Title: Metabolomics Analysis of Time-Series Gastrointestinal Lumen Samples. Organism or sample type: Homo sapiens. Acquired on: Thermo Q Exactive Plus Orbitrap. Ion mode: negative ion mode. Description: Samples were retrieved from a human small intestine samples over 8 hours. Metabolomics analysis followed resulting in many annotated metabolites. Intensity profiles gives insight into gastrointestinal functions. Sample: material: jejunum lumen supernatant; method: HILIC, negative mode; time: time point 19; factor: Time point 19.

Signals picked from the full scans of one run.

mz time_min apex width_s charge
132.866 14.64 1.2e5 2 -
121.028 14.64 7.3e4 8 -
102.955 14.65 1.5e5 7 -
96.921 14.66 8.1e4 3 -
160.934 14.67 1.9e5 9 -
98.938 14.67 1.3e5 3 -
132.866 14.67 1.2e5 2 -
96.959 14.67 9.4e4 4 -
84.008 14.68 1.7e5 3 -
87.007 14.68 6.0e4 7 -
75.007 14.68 8.1e4 5 -
134.893 14.68 3.3e5 2 -
145.922 14.69 9.2e4 17 -
84.008 14.69 2.0e5 1 1
116.024 14.69 1.0e5 18 -
85.003 14.69 1.0e5 8 -
96.921 14.69 7.9e4 17 -
96.959 14.69 1.2e5 9 -
153.867 14.70 1.2e5 17 -
118.923 14.70 1.1e5 16 -
89.023 14.71 2.3e5 2 -
94.924 14.71 4.6e5 6 -
134.893 14.71 3.4e5 1 -
98.938 14.71 1.2e5 3 -
75.007 14.71 8.4e4 2 -
132.866 14.71 1.2e5 1 -
134.893 14.73 3.3e5 3 -
98.938 14.73 1.2e5 2 -
132.866 14.73 1.2e5 1 -
61.987 14.74 3.7e5 2 -
84.008 14.74 1.5e5 2 -
113.925 14.75 8.3e4 17 -
75.007 14.75 8.2e4 3 -
102.955 14.76 1.4e5 9 -
98.938 14.76 1.3e5 2 -
84.008 14.77 1.8e5 2 -
114.933 14.77 7.8e4 11 -
94.924 14.77 4.3e5 4 -
61.987 14.78 3.7e5 2 -
84.008 14.78 1.9e5 2 1
132.866 14.79 1.2e5 3 -
94.924 14.80 4.7e5 2 -
134.893 14.80 3.6e5 1 -
153.867 14.80 1.6e5 10 -
61.987 14.80 3.9e5 1 -
134.893 14.81 3.6e5 2 -
61.987 14.82 3.9e5 1 -
160.934 14.82 1.8e5 6 -
75.007 14.82 8.2e4 5 -
116.919 14.83 2.1e5 2 -
94.924 14.84 4.2e5 1 -
61.987 14.84 3.8e5 1 -
134.893 14.84 3.6e5 3 -
98.938 14.84 1.4e5 3 -
132.866 14.84 1.1e5 2 -
149.993 14.84 8.5e4 38 1
89.023 14.85 2.7e5 1 -
82.953 14.85 9.7e4 7 -
94.924 14.85 4.0e5 1 -
96.959 14.85 1.2e5 2 -
65.013 14.86 3.5e5 17 -
84.008 14.87 2.0e5 2 1
75.007 14.87 7.8e4 2 -
98.938 14.87 1.4e5 1 -
85.003 14.88 9.4e4 1 -
61.987 14.88 4.1e5 2 -
75.007 14.88 7.6e4 1 -
99.924 14.88 1.1e5 31 -
134.893 14.89 3.7e5 1 -
94.924 14.89 4.1e5 2 -
132.866 14.89 1.1e5 1 -
165.018 14.90 1.3e5 48 -
113.925 14.90 9.9e4 8 -
116.919 14.91 2.3e5 8 -
75.007 14.91 7.9e4 1 -
102.955 14.91 1.2e5 2 -
160.934 14.92 1.6e5 2 -
132.866 14.92 1.2e5 1 -
94.924 14.93 3.8e5 2 -
84.008 14.94 1.9e5 3 -
96.959 14.94 1.3e5 1 -
165.018 14.95 1.3e5 3 -
132.866 14.95 1.3e5 2 -
61.987 14.95 4.4e5 4 -
116.024 14.96 1.1e5 3 -
102.955 14.96 1.2e5 2 -
132.866 14.97 1.2e5 1 -
85.003 14.97 1.0e5 2 -
75.007 14.97 8.7e4 4 -
134.893 14.97 4.1e5 4 -
94.924 14.97 4.0e5 2 -
84.008 14.97 1.4e5 2 -
113.925 14.97 1.1e5 1 -
